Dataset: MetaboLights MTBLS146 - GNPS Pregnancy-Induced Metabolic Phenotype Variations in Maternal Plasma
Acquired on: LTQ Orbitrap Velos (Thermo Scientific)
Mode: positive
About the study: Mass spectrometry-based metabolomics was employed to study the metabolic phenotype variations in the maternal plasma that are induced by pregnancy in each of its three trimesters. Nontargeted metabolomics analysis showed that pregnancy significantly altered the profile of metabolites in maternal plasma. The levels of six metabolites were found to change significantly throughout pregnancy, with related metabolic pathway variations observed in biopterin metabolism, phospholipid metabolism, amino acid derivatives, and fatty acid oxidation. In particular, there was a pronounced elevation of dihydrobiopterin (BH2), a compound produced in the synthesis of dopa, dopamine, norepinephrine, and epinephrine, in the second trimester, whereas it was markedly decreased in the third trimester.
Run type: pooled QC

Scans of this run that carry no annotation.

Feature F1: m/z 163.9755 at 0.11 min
146.107=3
136.032=3
133.946=55
133.054=2
131.958=100
118.964=3
117.977=23
114.008=2
105.071=2
104.011=2

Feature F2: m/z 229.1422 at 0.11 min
211.118=100
197.092=3
193.121=12
187.140=3
147.051=37
141.101=3
129.087=31
111.065=7

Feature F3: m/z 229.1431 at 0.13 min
211.862=3
211.167=100
197.057=4
193.153=12
147.112=41
141.134=4
129.112=33
111.083=6
101.140=2

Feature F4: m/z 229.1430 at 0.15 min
211.116=100
197.023=5
193.116=12
184.886=2
147.083=40
141.090=4
129.077=34
111.065=6
88.104=5

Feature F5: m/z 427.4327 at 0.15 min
413.408=14
396.106=35
395.486=100
394.487=14
357.427=14
340.103=35

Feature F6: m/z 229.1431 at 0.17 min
211.116=100
197.045=4
193.101=11
147.027=38
141.074=5
129.081=33
111.086=6
101.117=3
88.103=5

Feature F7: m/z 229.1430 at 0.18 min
211.113=100
196.993=5
193.096=12
147.036=38
141.113=5
129.089=32
111.085=5
101.117=2
88.077=5
83.108=4

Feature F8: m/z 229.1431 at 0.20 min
211.122=100
196.973=4
193.105=13
147.073=37
141.127=4
129.085=33
111.059=5
101.131=3
71.090=2

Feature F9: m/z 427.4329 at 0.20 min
412.958=2
396.003=100
395.252=96
340.003=100
339.385=72
271.230=3

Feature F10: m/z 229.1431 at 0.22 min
211.086=100
197.017=5
193.109=12
147.042=38
141.101=4
129.057=33
111.096=6
88.114=5
83.110=4

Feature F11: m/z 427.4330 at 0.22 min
413.375=10
395.732=99
394.795=17
339.673=100

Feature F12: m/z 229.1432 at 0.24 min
211.151=100
197.036=4
193.102=12
147.076=40
141.112=4
129.062=32
111.078=7
101.106=3
88.103=4
83.112=4

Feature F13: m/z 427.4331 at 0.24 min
413.466=10
396.179=26
395.471=89
339.756=100

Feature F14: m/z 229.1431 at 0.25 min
211.147=100
197.047=4
193.089=12
147.077=38
141.105=5
129.074=30
111.069=7
101.129=3
88.096=4
83.095=4

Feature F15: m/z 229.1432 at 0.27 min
211.160=100
197.077=4
193.138=13
185.168=3
147.082=41
141.136=5
129.100=34
111.120=7

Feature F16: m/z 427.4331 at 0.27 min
413.431=9
396.180=27
395.484=90
339.768=100

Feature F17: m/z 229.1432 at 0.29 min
211.109=100
197.041=4
193.106=10
147.055=37
141.087=4
129.070=32
111.113=6
101.126=3
88.106=5
83.103=4

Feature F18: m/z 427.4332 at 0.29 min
413.490=40
396.199=100
381.347=4
340.197=99
271.293=5

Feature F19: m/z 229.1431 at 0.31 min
211.117=100
197.058=4
193.138=14
147.095=41
141.122=4
129.085=33
111.076=6
88.106=5

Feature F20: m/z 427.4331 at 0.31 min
413.432=36
396.115=93
381.286=3
340.124=100
271.186=5

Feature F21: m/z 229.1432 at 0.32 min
211.127=100
197.025=4
193.085=13
185.064=2
147.057=39
141.072=4
129.075=31
111.060=6
88.103=4
83.098=4

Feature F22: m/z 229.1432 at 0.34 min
211.147=100
197.041=4
193.098=13
147.080=40
141.085=5
129.058=32
111.073=5
88.091=4
83.111=3

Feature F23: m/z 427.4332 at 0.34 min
414.369=2
413.410=20
396.140=68
340.050=100
271.260=3

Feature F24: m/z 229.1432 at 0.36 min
211.139=100
197.004=3
193.121=14
147.056=38
141.103=5
129.082=35
111.089=7
101.104=2
88.097=4
83.111=4

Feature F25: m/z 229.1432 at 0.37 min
211.156=100
197.037=4
193.105=12
147.080=39
141.130=4
129.113=35
111.109=6

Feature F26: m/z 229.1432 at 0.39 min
211.120=100
197.108=4
193.121=12
147.076=41
141.154=4
129.089=32
111.110=7
101.132=2
88.119=5

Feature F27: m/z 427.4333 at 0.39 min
413.458=11
395.996=58
395.393=47
339.727=100

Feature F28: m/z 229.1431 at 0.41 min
211.154=100
197.068=4
193.115=12
147.092=39
141.104=4
129.098=31
111.091=6
88.095=5

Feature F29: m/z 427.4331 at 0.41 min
413.398=17
395.998=100
395.392=81
339.980=95
339.378=77
271.170=3

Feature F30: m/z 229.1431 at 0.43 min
211.142=100
197.073=4
193.129=11
147.113=42
141.116=4
129.098=32
111.104=6
101.126=2

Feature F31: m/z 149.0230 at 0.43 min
131.112=15
121.062=100
119.076=3
117.048=13
107.132=7

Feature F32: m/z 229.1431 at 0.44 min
211.120=100
197.027=4
193.102=13
147.061=35
141.101=4
129.056=30
111.036=6
101.123=3
88.108=4
83.118=4

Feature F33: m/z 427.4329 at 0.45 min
413.398=10
396.107=29
395.404=86
357.436=10
339.696=100

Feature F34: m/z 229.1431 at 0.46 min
211.170=100
201.156=2
197.036=4
193.172=12
147.099=40
141.151=5
129.116=32
111.121=6

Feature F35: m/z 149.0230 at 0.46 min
131.013=16
121.005=100
119.090=3
117.002=12
107.109=7

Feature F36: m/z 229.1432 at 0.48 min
211.160=100
197.136=4
193.142=9
183.042=2
147.046=35
141.120=4
129.081=31
88.110=4

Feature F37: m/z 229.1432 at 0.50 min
211.152=100
197.064=4
193.156=12
147.095=37
141.139=4
129.110=31
111.105=5

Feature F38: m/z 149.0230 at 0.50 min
131.051=14
121.042=100
118.987=3
117.042=11
107.128=6

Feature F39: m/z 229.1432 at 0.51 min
211.168=100
197.004=4
193.135=12
147.090=41
141.118=3
129.083=34
111.112=6

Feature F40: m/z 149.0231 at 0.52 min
131.045=15
121.064=100
118.970=3
117.004=11
107.091=6
93.069=3

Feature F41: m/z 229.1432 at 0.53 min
211.185=100
201.065=2
197.042=4
193.179=12
185.045=2
147.094=37
141.104=4
129.091=31
111.085=6
88.109=6

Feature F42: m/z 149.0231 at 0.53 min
131.066=16
121.026=100
119.037=3
117.035=12
107.089=7

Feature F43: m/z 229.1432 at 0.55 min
211.143=100
197.050=4
193.098=12
185.055=2
147.098=38
141.141=5
129.075=34
111.079=6
101.120=2
88.115=4

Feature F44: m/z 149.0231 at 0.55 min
131.069=17
121.046=100
119.049=3
117.005=12
107.078=7
93.103=3

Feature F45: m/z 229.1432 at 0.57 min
211.129=100
197.069=3
193.132=10
182.987=2
147.051=36
141.124=5
129.085=31
111.102=4
101.139=3

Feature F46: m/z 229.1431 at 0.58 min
211.136=100
196.947=4
193.093=12
147.065=39
141.123=5
129.108=30
111.065=6
101.112=2

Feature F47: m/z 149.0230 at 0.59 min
131.055=17
121.057=100
119.082=3
117.023=12
107.112=7
93.113=4

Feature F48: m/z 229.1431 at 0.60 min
211.104=100
196.997=4
193.100=11
182.990=2
147.047=39
141.067=5
129.045=31
111.069=6
88.106=5
83.090=4

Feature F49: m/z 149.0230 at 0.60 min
131.098=15
121.041=100
119.149=4
117.009=12
107.092=6
93.091=3

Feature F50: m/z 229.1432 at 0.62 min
211.120=100
197.055=3
193.131=11
147.052=39
141.077=4
129.058=32
111.066=6
88.074=3
83.109=4

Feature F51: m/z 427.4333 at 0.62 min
413.399=9
395.739=100
394.818=16
357.425=9
339.693=99

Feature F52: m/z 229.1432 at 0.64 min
211.145=100
197.092=3
193.139=11
183.045=2
147.076=38
141.132=4
129.099=31
111.100=6
101.102=3

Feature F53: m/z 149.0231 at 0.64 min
131.074=15
121.036=100
119.079=3
117.029=11
107.123=5
93.101=3

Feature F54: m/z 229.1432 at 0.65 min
211.116=100
197.042=4
193.110=11
147.036=36
141.075=4
129.053=35
111.097=6
101.107=2
88.125=4
83.087=4

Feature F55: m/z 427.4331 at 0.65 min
413.370=11
396.104=29
395.389=92
357.432=10
339.700=100
338.773=4

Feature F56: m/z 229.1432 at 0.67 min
211.099=100
197.031=3
193.087=12
147.057=39
141.069=4
129.063=32
111.073=6
101.083=2
88.106=5
83.087=4

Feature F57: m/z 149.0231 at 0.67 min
131.052=18
120.993=100
119.087=3
116.987=11
107.062=6
93.081=3

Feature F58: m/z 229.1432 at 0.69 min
211.093=100
201.053=2
197.001=4
193.085=13
147.060=39
141.163=4
129.062=32
111.069=6
88.079=5
83.100=5

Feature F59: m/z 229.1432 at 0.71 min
211.139=100
197.085=4
193.090=11
147.070=38
141.126=5
129.074=33
111.072=6
101.116=2
88.125=4
83.103=4

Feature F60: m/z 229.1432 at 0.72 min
211.141=100
197.049=4
193.134=10
147.080=38
141.102=5
129.072=34
111.091=6
101.089=2
88.098=4
83.104=4
